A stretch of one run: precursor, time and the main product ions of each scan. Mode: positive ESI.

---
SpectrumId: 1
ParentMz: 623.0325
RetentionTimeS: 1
x: [623.0314,540.0057,558.0173,477.9888,393.9684,475.9953,455.9879,413.9763,541.0041,415.9732,331.9525,351.9585,457.9794,289.9364]
abundance: [100,97,38,38,23,23,22,13,12,12,12,9,8,6]

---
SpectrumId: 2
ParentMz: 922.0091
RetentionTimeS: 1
x: [922.0122,565.9561,301.1356,644.0260,544.9632,789.9992,400.9218]
abundance: [100,3,3,3,2,2,2]

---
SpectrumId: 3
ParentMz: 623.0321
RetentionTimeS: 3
x: [540.0056,623.0324,477.9890,558.0165,475.9934,455.9871,393.9702,415.9741,413.9773,331.9532,541.0082,351.9549,457.9861,289.9425]
abundance: [100,95,35,30,24,21,18,15,13,13,12,9,6,6]

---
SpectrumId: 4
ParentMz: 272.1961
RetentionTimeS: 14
x: [201.1223,272.1950,202.1245]
abundance: [100,25,11]

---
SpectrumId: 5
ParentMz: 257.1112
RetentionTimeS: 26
x: [240.0816,257.1113,108.0399,125.0658,109.0451,172.0943,196.1120,149.0203,241.0786,191.1252,98.0557,195.1106,222.0771,126.0774]
abundance: [100,99,96,49,27,22,20,18,16,10,10,9,8,8]

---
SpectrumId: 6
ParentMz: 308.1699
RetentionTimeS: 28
x: [106.0230,221.0869,308.1716,175.0822,177.1032,263.1125,220.1083,174.0991,123.0500,107.0244,135.0511,251.0943,202.0952,244.1180]
abundance: [100,75,66,38,26,24,22,20,14,12,12,11,10,10]

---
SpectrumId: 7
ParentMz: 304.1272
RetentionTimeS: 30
x: [124.0825,109.0700,170.0885,107.0446,304.1294,125.0739,126.0994,258.1183,260.1331,153.0639,171.0891,197.0953,203.1444,217.0936]
abundance: [100,42,42,26,16,12,10,8,8,7,7,4,4,4]

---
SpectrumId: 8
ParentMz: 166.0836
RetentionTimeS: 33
x: [120.0764,103.0495,121.0782,104.0526,140.0271]
abundance: [100,74,12,9,4]

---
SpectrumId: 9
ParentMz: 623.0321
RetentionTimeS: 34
x: [623.0333,540.0069,477.9923,558.0177,475.9938,393.9660,455.9851,415.9698,331.9520,413.9775,541.0110,351.9578,289.9453,457.9921]
abundance: [100,91,34,30,22,21,16,14,14,13,12,10,7,6]

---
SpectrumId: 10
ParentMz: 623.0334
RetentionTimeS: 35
x: [540.0045,623.0347,477.9908,393.9705,558.0181,475.9955,455.9906,415.9722,413.9770,541.0095,331.9536,329.9594,289.9401,287.9492]
abundance: [100,90,40,28,25,22,21,16,15,14,13,9,9,7]

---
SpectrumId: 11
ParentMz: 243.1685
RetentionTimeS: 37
x: [243.1699,156.0986,241.1538,151.1200,137.1026,196.0954,121.0612,211.1425,140.1037,181.1299,128.0650,165.1360,193.1306,122.0793]
abundance: [100,100,84,54,32,28,23,19,18,14,14,13,12,12]

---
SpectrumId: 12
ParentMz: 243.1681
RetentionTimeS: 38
x: [243.1676,156.0982,241.1533,151.1195,121.0604,193.1314,211.1380,137.1036,196.0904,165.1336,181.1323,114.0612,140.1017,124.0679]
abundance: [100,73,71,26,23,22,20,17,16,16,15,13,11,11]

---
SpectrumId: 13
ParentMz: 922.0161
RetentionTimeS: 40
x: [922.0173,444.2269,204.0955,543.1017,242.1012,523.1246,210.9996,627.0370,636.0934,555.1780,323.0784,748.3408,299.1190,240.1238]
abundance: [100,7,7,7,7,6,6,6,6,5,5,5,5,5]

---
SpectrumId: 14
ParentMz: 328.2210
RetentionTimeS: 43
x: [328.2220,223.1422,241.1522,142.0815,269.1420,195.1512,168.0753,192.0528,229.1513,170.1167,98.0919,121.0608,124.0769,138.0550]
abundance: [100,28,26,21,21,17,17,13,13,12,12,11,11,10]

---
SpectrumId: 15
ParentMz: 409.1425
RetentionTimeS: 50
x: [166.0692,114.0509,174.0698,165.0595,169.0461,149.0425,170.0466,184.0708,212.0345,142.0327,329.1882,167.0590,216.0872,173.0876]
abundance: [100,20,17,15,15,14,10,8,8,8,8,8,8,7]

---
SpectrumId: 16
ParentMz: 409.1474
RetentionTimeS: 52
x: [166.0699,114.0477,169.0433,244.0717,216.0865,167.0536,188.0740,170.0421,174.0751,217.0976,184.0510,359.1147,220.0852,169.0103]
abundance: [100,13,13,13,11,8,8,7,7,7,7,6,6,6]

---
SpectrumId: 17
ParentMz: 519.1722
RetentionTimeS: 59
x: [223.0698,195.0738,294.1412,116.0663,224.0756,188.0701,138.0548,259.1609,225.0956,161.0524,213.0944,223.1034,322.1358,195.0357]
abundance: [100,44,23,14,12,9,8,8,8,7,7,7,7,7]

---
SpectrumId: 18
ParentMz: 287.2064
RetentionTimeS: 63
x: [124.0807,203.1459,170.0903,109.0715,200.1255,116.0668,158.1217,242.1361,125.0901,158.0867,204.1483,198.1128,117.0712,154.1130]
abundance: [100,37,32,19,18,17,13,10,8,7,6,6,5,5]

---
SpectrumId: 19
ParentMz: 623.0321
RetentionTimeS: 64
x: [540.0071,623.0314,477.9900,558.0162,393.9684,475.9920,455.9881,415.9729,331.9528,413.9774,541.0042,351.9592,289.9408,457.9858]
abundance: [100,92,45,33,26,24,21,18,16,14,12,10,7,6]

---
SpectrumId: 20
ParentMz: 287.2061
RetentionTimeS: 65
x: [124.0827,170.0905,200.1279,203.1441,287.2025,158.1207,109.0745,159.0864,156.1397,115.0802,158.0873,204.1549,125.0891,186.1219]
abundance: [100,34,31,29,14,13,13,10,9,8,7,7,7,7]

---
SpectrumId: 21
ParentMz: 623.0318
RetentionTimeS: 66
x: [540.0054,623.0327,477.9920,558.0148,475.9936,393.9705,455.9864,413.9779,415.9715,331.9540,541.0081,351.9591,289.9433,353.9575]
abundance: [100,90,38,36,25,22,21,16,16,15,13,10,8,6]

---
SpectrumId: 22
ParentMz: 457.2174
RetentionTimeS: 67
x: [136.0699,138.0524,168.0638,137.0783,119.0444,279.0680,293.1526,195.0788,130.0628,101.0591,250.1327,227.0817,306.1914,300.0514]
abundance: [100,21,15,12,12,10,9,9,7,7,6,6,6,6]

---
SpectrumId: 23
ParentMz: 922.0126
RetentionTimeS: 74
x: [922.0132,317.0483,340.0995,792.2816,525.0921]
abundance: [100,6,4,4,3]

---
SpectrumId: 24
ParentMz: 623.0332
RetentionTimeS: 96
x: [623.0334,540.0074,477.9894,558.0184,455.9870,475.9910,393.9699,415.9741,413.9739,331.9535,541.0082,351.9620,289.9413,457.9886]
abundance: [100,98,44,34,27,25,24,17,15,14,11,10,9,8]

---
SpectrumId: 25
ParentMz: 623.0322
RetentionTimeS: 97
x: [540.0060,623.0319,477.9868,558.0162,475.9951,393.9715,455.9888,413.9744,415.9725,331.9534,541.0086,457.9845,351.9588,289.9427]
abundance: [100,92,44,37,29,26,23,16,15,13,12,11,9,7]

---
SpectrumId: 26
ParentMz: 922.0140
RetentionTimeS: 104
x: [922.0134,791.0203,565.9731,256.1129,677.9884,303.1046,253.1628,790.0503,789.9720,558.1786]
abundance: [100,4,4,4,3,3,3,3,2,2]

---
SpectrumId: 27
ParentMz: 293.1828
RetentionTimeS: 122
x: [188.1062,234.1166,150.0744,189.1018,105.0291,219.0975,263.1374,121.0918,173.0670,252.1574,136.0685,236.1269,121.0375,131.0436]
abundance: [100,25,21,9,7,7,7,7,6,6,6,5,5,5]

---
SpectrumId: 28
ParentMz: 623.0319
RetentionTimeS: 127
x: [540.0068,623.0312,558.0191,477.9893,475.9926,393.9695,455.9878,413.9795,415.9718,331.9517,541.0053,351.9594,457.9837,559.0214]
abundance: [100,87,37,35,23,23,19,15,13,12,12,9,7,7]

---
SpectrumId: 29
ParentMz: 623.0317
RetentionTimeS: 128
x: [540.0076,623.0322,477.9876,558.0179,475.9915,455.9854,393.9698,413.9749,415.9685,541.0064,331.9514,351.9606,289.9433,457.9824]
abundance: [100,76,37,33,22,21,19,14,13,12,12,8,7,6]

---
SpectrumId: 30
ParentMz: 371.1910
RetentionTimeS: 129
x: [196.0593,116.0688,197.0587,114.0845,171.0737,195.0748,213.0863,142.0872,205.0958,185.0876,146.0868,150.0537,339.2831,142.0449]
abundance: [100,33,31,30,26,21,21,10,9,9,8,8,7,7]

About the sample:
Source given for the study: animalia
MS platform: maXis
Preparation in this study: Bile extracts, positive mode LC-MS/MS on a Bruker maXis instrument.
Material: bile
Method: positive mode LC-MS/MS, maXis
Title: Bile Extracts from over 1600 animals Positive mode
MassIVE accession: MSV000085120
